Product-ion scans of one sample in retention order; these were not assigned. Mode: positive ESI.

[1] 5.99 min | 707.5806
| m/z | rel. int. |
|---|---|
| 125.000 | 1 |
| 184.073 | 21 |
| 185.077 | 10 |
| 186.078 | 12 |
| 187.081 | 3 |
| 689.584 | 1 |
| 707.583 | 100 |

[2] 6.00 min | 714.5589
| m/z | rel. int. |
|---|---|
| 184.073 | 32 |
| 542.489 | 21 |
| 573.483 | 16 |
| 666.481 | 34 |
| 703.569 | 100 |

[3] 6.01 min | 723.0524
| m/z | rel. int. |
|---|---|
| 184.076 | 1 |
| 264.268 | 1 |
| 280.262 | 1 |
| 281.265 | 1 |
| 462.803 | 2 |
| 463.299 | 2 |
| 502.497 | 6 |
| 503.503 | 3 |
| 520.505 | 5 |
| 521.511 | 5 |
| 638.421 | 1 |
| 652.442 | 1 |
| 682.444 | 3 |
| 683.457 | 1 |
| 692.993 | 1 |
| 693.010 | 2 |
| 693.508 | 7 |
| 703.582 | 1 |
| 720.730 | 1 |
| 723.048 | 100 |

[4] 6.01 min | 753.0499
| m/z | rel. int. |
|---|---|
| 184.074 | 53 |
| 524.303 | 2 |
| 542.488 | 17 |
| 543.489 | 3 |
| 597.491 | 3 |
| 619.468 | 17 |
| 666.480 | 32 |
| 703.571 | 74 |
| 704.582 | 4 |
| 725.556 | 100 |
| 726.557 | 6 |
| 743.462 | 18 |
| 753.055 | 16 |

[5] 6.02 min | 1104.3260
| m/z | rel. int. |
|---|---|
| 184.072 | 14 |
| 542.491 | 4 |
| 666.481 | 11 |
| 703.571 | 99 |
| 704.578 | 7 |
| 725.553 | 100 |
| 726.548 | 7 |
| 726.576 | 4 |
| 743.461 | 2 |
| 778.561 | 2 |
| 780.537 | 3 |
| 780.565 | 5 |
| 802.538 | 21 |
| 803.545 | 3 |
| 1104.333 | 40 |

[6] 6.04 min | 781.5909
| m/z | rel. int. |
|---|---|
| 86.098 | 2 |
| 125.000 | 5 |
| 184.073 | 100 |
| 185.076 | 33 |
| 779.040 | 10 |

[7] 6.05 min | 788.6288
| m/z | rel. int. |
|---|---|
| 184.072 | 78 |
| 361.270 | 6 |
| 502.328 | 3 |
| 603.532 | 55 |
| 647.499 | 100 |
| 729.492 | 3 |
| 730.534 | 57 |
| 780.545 | 27 |
| 782.568 | 3 |

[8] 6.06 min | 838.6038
| m/z | rel. int. |
|---|---|
| 184.073 | 12 |
| 653.545 | 2 |
| 780.550 | 100 |
| 838.601 | 19 |

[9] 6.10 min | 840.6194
| m/z | rel. int. |
|---|---|
| 184.073 | 12 |
| 782.564 | 100 |
| 840.611 | 24 |

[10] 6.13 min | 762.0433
| m/z | rel. int. |
|---|---|
| 86.097 | 2 |
| 125.001 | 2 |
| 184.073 | 34 |
| 185.078 | 2 |
| 462.789 | 6 |
| 478.345 | 9 |
| 502.329 | 13 |
| 573.475 | 2 |
| 621.468 | 3 |
| 621.498 | 3 |
| 666.499 | 3 |
| 703.470 | 7 |
| 703.570 | 78 |
| 704.569 | 10 |
| 704.598 | 3 |
| 725.550 | 3 |
| 732.542 | 5 |
| 744.558 | 2 |
| 762.042 | 100 |

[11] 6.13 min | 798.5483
| m/z | rel. int. |
|---|---|
| 86.096 | 2 |
| 184.072 | 43 |
| 186.080 | 5 |
| 445.296 | 4 |
| 467.244 | 8 |
| 504.345 | 3 |
| 593.523 | 4 |
| 615.501 | 43 |
| 657.532 | 3 |
| 725.554 | 2 |
| 739.483 | 30 |
| 739.517 | 9 |
| 740.555 | 100 |
| 740.618 | 2 |
| 766.545 | 3 |
| 780.498 | 2 |
| 796.032 | 5 |

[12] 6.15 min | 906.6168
| m/z | rel. int. |
|---|---|
| 441.286 | 2 |
| 629.547 | 100 |
| 807.566 | 3 |
| 889.574 | 16 |

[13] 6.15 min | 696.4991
| m/z | rel. int. |
|---|---|
| 175.149 | 7 |
| 336.228 | 62 |
| 361.279 | 100 |
| 555.477 | 73 |
| 579.547 | 6 |
| 580.557 | 28 |
| 581.553 | 36 |
| 679.426 | 67 |
| 679.462 | 34 |
| 679.518 | 30 |

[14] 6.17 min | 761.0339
| m/z | rel. int. |
|---|---|
| 124.998 | 5 |
| 184.074 | 100 |
| 185.076 | 10 |
| 186.078 | 4 |
| 478.322 | 7 |
| 568.509 | 9 |
| 585.472 | 2 |
| 668.492 | 2 |
| 692.480 | 5 |
| 703.571 | 58 |
| 717.571 | 3 |
| 729.571 | 4 |
| 729.606 | 10 |
| 739.572 | 10 |
| 752.580 | 4 |
| 761.031 | 65 |

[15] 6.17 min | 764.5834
| m/z | rel. int. |
|---|---|
| 184.073 | 69 |
| 337.274 | 3 |
| 339.289 | 6 |
| 579.532 | 3 |
| 623.502 | 100 |
| 706.537 | 96 |

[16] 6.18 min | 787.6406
| m/z | rel. int. |
|---|---|
| 184.073 | 31 |
| 727.568 | 5 |
| 729.588 | 100 |

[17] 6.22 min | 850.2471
| m/z | rel. int. |
|---|---|
| 184.073 | 10 |
| 223.063 | 4 |
| 267.001 | 4 |
| 281.051 | 12 |
| 297.083 | 4 |
| 341.015 | 10 |
| 355.069 | 39 |
| 371.097 | 33 |
| 415.038 | 3 |
| 429.085 | 18 |
| 445.118 | 20 |
| 463.134 | 3 |
| 496.335 | 2 |
| 503.105 | 7 |
| 519.133 | 4 |
| 593.146 | 2 |
| 806.562 | 22 |
| 806.597 | 2 |
| 815.190 | 7 |
| 815.214 | 8 |
| 815.241 | 3 |
| 850.244 | 100 |

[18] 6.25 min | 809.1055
| m/z | rel. int. |
|---|---|
| 125.000 | 4 |
| 184.074 | 100 |
| 185.077 | 27 |
| 186.078 | 11 |
| 794.566 | 3 |
| 805.977 | 3 |
| 806.567 | 3 |

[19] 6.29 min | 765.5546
| m/z | rel. int. |
|---|---|
| 184.074 | 9 |
| 579.535 | 3 |
| 580.536 | 18 |
| 623.499 | 8 |
| 624.504 | 100 |

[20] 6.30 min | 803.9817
| m/z | rel. int. |
|---|---|
| 184.074 | 63 |
| 185.076 | 7 |
| 621.485 | 9 |
| 745.481 | 8 |
| 758.576 | 2 |
| 782.566 | 91 |
| 783.568 | 100 |
| 784.571 | 31 |

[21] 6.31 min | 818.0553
| m/z | rel. int. |
|---|---|
| 184.073 | 29 |
| 185.078 | 5 |
| 758.561 | 7 |
| 759.569 | 100 |
| 760.576 | 16 |
| 782.554 | 3 |
| 783.572 | 6 |
| 784.581 | 5 |
| 804.527 | 3 |
| 805.565 | 2 |
| 806.569 | 6 |
| 807.568 | 4 |

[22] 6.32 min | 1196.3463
| m/z | rel. int. |
|---|---|
| 184.076 | 16 |
| 621.471 | 6 |
| 645.489 | 3 |
| 745.474 | 8 |
| 758.563 | 13 |
| 770.590 | 4 |
| 782.556 | 100 |
| 783.565 | 29 |
| 784.567 | 3 |
| 793.562 | 5 |
| 793.594 | 3 |
| 794.574 | 26 |
| 794.610 | 9 |
| 804.546 | 96 |
| 805.548 | 21 |
| 806.565 | 42 |
| 806.598 | 5 |
| 807.592 | 4 |
| 828.500 | 3 |
| 828.548 | 53 |
| 829.532 | 3 |
| 1196.355 | 19 |

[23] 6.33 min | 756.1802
| m/z | rel. int. |
|---|---|
| 124.999 | 3 |
| 184.073 | 100 |
| 185.074 | 3 |
| 735.560 | 3 |

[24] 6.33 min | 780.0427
| m/z | rel. int. |
|---|---|
| 184.073 | 56 |
| 185.076 | 7 |
| 597.483 | 2 |
| 721.477 | 3 |
| 758.566 | 70 |
| 759.569 | 100 |
| 760.572 | 47 |

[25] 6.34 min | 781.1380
| m/z | rel. int. |
|---|---|
| 124.999 | 3 |
| 146.981 | 4 |
| 184.073 | 100 |
| 185.075 | 11 |
| 186.078 | 6 |
| 575.500 | 4 |
| 576.507 | 5 |
| 597.482 | 20 |
| 598.485 | 12 |
| 621.479 | 3 |
| 721.471 | 21 |
| 722.475 | 17 |
| 745.472 | 5 |
| 758.563 | 45 |
| 759.568 | 57 |
| 760.573 | 78 |
| 761.572 | 47 |
| 762.578 | 13 |

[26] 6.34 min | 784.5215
| m/z | rel. int. |
|---|---|
| 86.097 | 2 |
| 125.000 | 5 |
| 184.073 | 100 |
| 185.076 | 50 |
| 186.077 | 22 |
| 782.050 | 10 |

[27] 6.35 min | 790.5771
| m/z | rel. int. |
|---|---|
| 184.073 | 33 |
| 605.547 | 25 |
| 649.517 | 2 |
| 758.563 | 11 |
| 782.563 | 95 |
| 790.567 | 100 |

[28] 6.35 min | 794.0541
| m/z | rel. int. |
|---|---|
| 184.072 | 100 |
| 185.076 | 9 |
| 621.480 | 19 |
| 622.467 | 9 |
| 622.492 | 13 |
| 745.469 | 21 |
| 746.470 | 9 |
| 746.497 | 6 |
| 758.558 | 20 |
| 759.568 | 12 |
| 760.554 | 6 |
| 761.569 | 4 |
| 770.462 | 5 |
| 780.549 | 12 |
| 781.553 | 8 |
| 782.566 | 95 |
| 783.568 | 78 |
| 784.561 | 8 |
| 785.588 | 9 |
| 786.554 | 5 |
| 786.590 | 8 |
| 794.055 | 17 |

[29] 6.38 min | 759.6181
| m/z | rel. int. |
|---|---|
| 86.098 | 5 |
| 125.000 | 11 |
| 184.073 | 100 |
| 184.850 | 5 |
| 184.867 | 2 |
| 184.963 | 6 |
| 185.075 | 40 |
| 496.337 | 3 |
| 497.340 | 5 |
| 503.328 | 2 |
| 576.502 | 3 |
| 757.134 | 22 |

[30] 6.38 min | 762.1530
| m/z | rel. int. |
|---|---|
| 86.097 | 2 |
| 125.000 | 3 |
| 184.073 | 100 |
| 185.076 | 40 |
| 186.077 | 32 |
| 187.080 | 5 |
| 758.564 | 2 |
| 759.567 | 7 |

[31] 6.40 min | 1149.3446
| m/z | rel. int. |
|---|---|
| 184.073 | 8 |
| 758.565 | 100 |
| 759.563 | 10 |
| 780.547 | 6 |
| 781.547 | 6 |
| 782.563 | 54 |
| 783.569 | 3 |

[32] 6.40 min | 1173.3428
| m/z | rel. int. |
|---|---|
| 184.074 | 11 |
| 597.482 | 2 |
| 758.562 | 50 |
| 759.568 | 12 |
| 760.575 | 3 |
| 780.544 | 22 |
| 781.546 | 10 |
| 782.562 | 100 |
| 783.565 | 12 |
| 804.545 | 13 |
| 805.548 | 14 |
| 806.561 | 33 |
| 807.564 | 3 |
| 808.576 | 8 |
| 828.547 | 2 |
| 830.537 | 4 |
| 830.567 | 6 |
| 1173.336 | 15 |

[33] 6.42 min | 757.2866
| m/z | rel. int. |
|---|---|
| 125.000 | 2 |
| 184.073 | 100 |
| 185.077 | 13 |
| 732.552 | 3 |

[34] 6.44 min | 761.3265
| m/z | rel. int. |
|---|---|
| 125.000 | 3 |
| 184.074 | 100 |
| 185.076 | 39 |
| 186.078 | 26 |
| 187.081 | 3 |
| 759.134 | 4 |

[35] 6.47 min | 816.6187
| m/z | rel. int. |
|---|---|
| 184.073 | 15 |
| 758.566 | 100 |
| 816.615 | 16 |

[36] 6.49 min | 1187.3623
| m/z | rel. int. |
|---|---|
| 184.073 | 13 |
| 758.564 | 47 |
| 759.567 | 13 |
| 760.576 | 4 |
| 780.558 | 5 |
| 781.558 | 4 |
| 782.563 | 38 |
| 783.570 | 17 |
| 784.582 | 38 |
| 785.590 | 8 |
| 805.561 | 2 |
| 806.564 | 13 |
| 807.569 | 10 |
| 808.579 | 100 |
| 809.583 | 18 |
| 810.603 | 2 |
| 830.553 | 4 |
| 831.574 | 5 |
| 832.577 | 9 |
| 833.582 | 4 |
| 834.593 | 3 |
| 1187.354 | 12 |

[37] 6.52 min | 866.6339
| m/z | rel. int. |
|---|---|
| 184.074 | 11 |
| 808.582 | 100 |
| 866.632 | 18 |

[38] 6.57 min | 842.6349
| m/z | rel. int. |
|---|---|
| 184.074 | 12 |
| 784.579 | 100 |
| 842.632 | 15 |

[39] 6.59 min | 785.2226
| m/z | rel. int. |
|---|---|
| 86.098 | 4 |
| 125.000 | 8 |
| 184.073 | 100 |
| 185.076 | 21 |
| 496.338 | 2 |
| 782.060 | 3 |
| 783.063 | 7 |

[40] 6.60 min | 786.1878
| m/z | rel. int. |
|---|---|
| 86.098 | 2 |
| 125.000 | 5 |
| 184.073 | 100 |
| 185.076 | 30 |
| 186.078 | 6 |
| 783.061 | 2 |
| 784.065 | 2 |

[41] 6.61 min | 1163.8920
| m/z | rel. int. |
|---|---|
| 184.073 | 11 |
| 758.565 | 49 |
| 759.571 | 27 |
| 784.582 | 100 |
| 785.584 | 58 |
| 786.597 | 3 |

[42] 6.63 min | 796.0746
| m/z | rel. int. |
|---|---|
| 184.073 | 100 |
| 623.498 | 6 |
| 624.501 | 3 |
| 747.491 | 8 |
| 748.495 | 5 |
| 766.569 | 11 |
| 784.581 | 44 |
| 785.582 | 37 |
| 790.560 | 4 |
| 796.071 | 6 |

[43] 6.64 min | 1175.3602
| m/z | rel. int. |
|---|---|
| 184.073 | 13 |
| 746.563 | 2 |
| 747.571 | 3 |
| 758.565 | 34 |
| 759.577 | 9 |
| 760.588 | 2 |
| 766.573 | 26 |
| 772.574 | 4 |
| 773.587 | 3 |
| 780.549 | 6 |
| 781.557 | 6 |
| 782.565 | 20 |
| 783.572 | 5 |
| 784.583 | 100 |
| 785.583 | 25 |
| 786.582 | 6 |
| 796.584 | 2 |
| 806.565 | 13 |
| 807.567 | 12 |
| 808.578 | 33 |
| 809.582 | 3 |
| 1175.351 | 15 |

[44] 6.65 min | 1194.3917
| m/z | rel. int. |
|---|---|
| 184.073 | 9 |
| 759.572 | 2 |
| 784.582 | 100 |
| 785.586 | 92 |
| 786.585 | 25 |
| 796.589 | 5 |
| 806.566 | 2 |
| 808.580 | 6 |
| 809.585 | 3 |
| 810.585 | 3 |
| 811.600 | 2 |

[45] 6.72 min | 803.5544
| m/z | rel. int. |
|---|---|
| 184.073 | 19 |
| 185.077 | 3 |
| 186.079 | 1 |
| 439.323 | 1 |
| 478.326 | 2 |
| 502.330 | 1 |
| 528.341 | 1 |
| 634.529 | 1 |
| 675.443 | 1 |
| 744.573 | 5 |
| 745.582 | 33 |
| 758.579 | 1 |
| 772.607 | 1 |
| 773.577 | 1 |
| 782.557 | 1 |
| 784.601 | 1 |
| 792.582 | 2 |
| 792.611 | 1 |
| 793.594 | 2 |
| 796.575 | 3 |
| 797.580 | 2 |
| 803.552 | 100 |

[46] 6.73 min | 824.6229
| m/z | rel. int. |
|---|---|
| 184.073 | 18 |
| 766.571 | 100 |

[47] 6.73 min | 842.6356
| m/z | rel. int. |
|---|---|
| 184.073 | 12 |
| 784.580 | 100 |
| 842.631 | 17 |

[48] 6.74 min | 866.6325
| m/z | rel. int. |
|---|---|
| 184.073 | 11 |
| 808.580 | 100 |
| 866.628 | 22 |

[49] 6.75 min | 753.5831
| m/z | rel. int. |
|---|---|
| 184.075 | 1 |
| 389.292 | 1 |
| 502.331 | 1 |
| 551.489 | 1 |
| 570.518 | 15 |
| 609.534 | 1 |
| 610.524 | 3 |
| 611.529 | 1 |
| 612.534 | 8 |
| 672.251 | 1 |
| 694.506 | 22 |
| 731.625 | 1 |
| 742.556 | 1 |
| 743.569 | 1 |
| 753.580 | 100 |

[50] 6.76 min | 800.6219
| m/z | rel. int. |
|---|---|
| 184.074 | 18 |
| 742.572 | 100 |
| 772.584 | 2 |
| 800.613 | 34 |

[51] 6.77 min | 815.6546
| m/z | rel. int. |
|---|---|
| 146.981 | 2 |
| 184.073 | 43 |
| 185.077 | 2 |
| 186.078 | 1 |
| 451.336 | 2 |
| 610.523 | 1 |
| 629.560 | 1 |
| 630.553 | 2 |
| 630.574 | 1 |
| 632.512 | 7 |
| 755.463 | 1 |
| 755.584 | 1 |
| 756.497 | 31 |
| 757.544 | 2 |
| 757.618 | 49 |
| 785.593 | 1 |
| 797.632 | 2 |
| 797.664 | 4 |
| 808.567 | 1 |
| 810.601 | 6 |
| 812.952 | 2 |
| 815.658 | 100 |

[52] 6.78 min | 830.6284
| m/z | rel. int. |
|---|---|
| 184.073 | 14 |
| 647.499 | 4 |
| 771.492 | 5 |
| 772.583 | 100 |
| 830.632 | 25 |

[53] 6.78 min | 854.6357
| m/z | rel. int. |
|---|---|
| 184.074 | 12 |
| 796.584 | 100 |
| 854.635 | 28 |

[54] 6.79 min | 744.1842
| m/z | rel. int. |
|---|---|
| 125.000 | 3 |
| 184.074 | 100 |
| 185.076 | 5 |
| 742.199 | 3 |

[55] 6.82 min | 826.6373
| m/z | rel. int. |
|---|---|
| 184.073 | 14 |
| 768.587 | 100 |
| 826.635 | 24 |

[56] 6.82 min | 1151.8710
| m/z | rel. int. |
|---|---|
| 184.073 | 11 |
| 599.501 | 4 |
| 600.499 | 2 |
| 723.486 | 7 |
| 724.498 | 2 |
| 745.606 | 2 |
| 760.582 | 100 |
| 761.583 | 40 |
| 762.589 | 4 |
| 782.562 | 92 |
| 783.566 | 45 |
| 784.576 | 7 |
| 1151.858 | 43 |

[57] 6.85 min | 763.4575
| m/z | rel. int. |
|---|---|
| 125.000 | 3 |
| 184.073 | 100 |
| 185.076 | 43 |
| 186.077 | 32 |
| 187.080 | 4 |
| 386.276 | 2 |
| 761.141 | 5 |

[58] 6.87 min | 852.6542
| m/z | rel. int. |
|---|---|
| 184.073 | 12 |
| 794.599 | 100 |
| 852.649 | 15 |

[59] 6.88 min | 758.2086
| m/z | rel. int. |
|---|---|
| 125.000 | 2 |
| 184.074 | 100 |
| 185.076 | 4 |

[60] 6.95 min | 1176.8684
| m/z | rel. int. |
|---|---|
| 184.072 | 18 |
| 723.475 | 6 |
| 748.583 | 9 |
| 749.580 | 5 |
| 758.558 | 5 |
| 760.581 | 100 |
| 761.585 | 46 |
| 772.586 | 5 |
| 773.509 | 6 |
| 782.566 | 70 |
| 783.564 | 41 |
| 784.573 | 8 |
| 786.590 | 13 |
| 787.609 | 5 |
| 798.599 | 10 |
| 808.581 | 4 |
| 810.596 | 56 |
| 811.598 | 30 |
| 832.578 | 40 |
| 833.580 | 24 |
| 834.597 | 11 |
| 1176.866 | 55 |

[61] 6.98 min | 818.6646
| m/z | rel. int. |
|---|---|
| 184.073 | 36 |
| 633.579 | 4 |
| 677.545 | 7 |
| 760.581 | 100 |
| 810.596 | 93 |

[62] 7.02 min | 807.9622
| m/z | rel. int. |
|---|---|
| 184.073 | 44 |
| 185.076 | 5 |
| 786.597 | 90 |
| 787.600 | 100 |
| 788.603 | 21 |

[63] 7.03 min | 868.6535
| m/z | rel. int. |
|---|---|
| 184.073 | 11 |
| 810.596 | 100 |
| 868.648 | 15 |

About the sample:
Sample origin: Homo sapiens
Study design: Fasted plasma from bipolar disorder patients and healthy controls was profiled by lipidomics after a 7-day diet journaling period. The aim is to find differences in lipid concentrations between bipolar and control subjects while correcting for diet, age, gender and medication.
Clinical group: healthy control
Method: positive mode QTOF
Material: fasted plasma
Study: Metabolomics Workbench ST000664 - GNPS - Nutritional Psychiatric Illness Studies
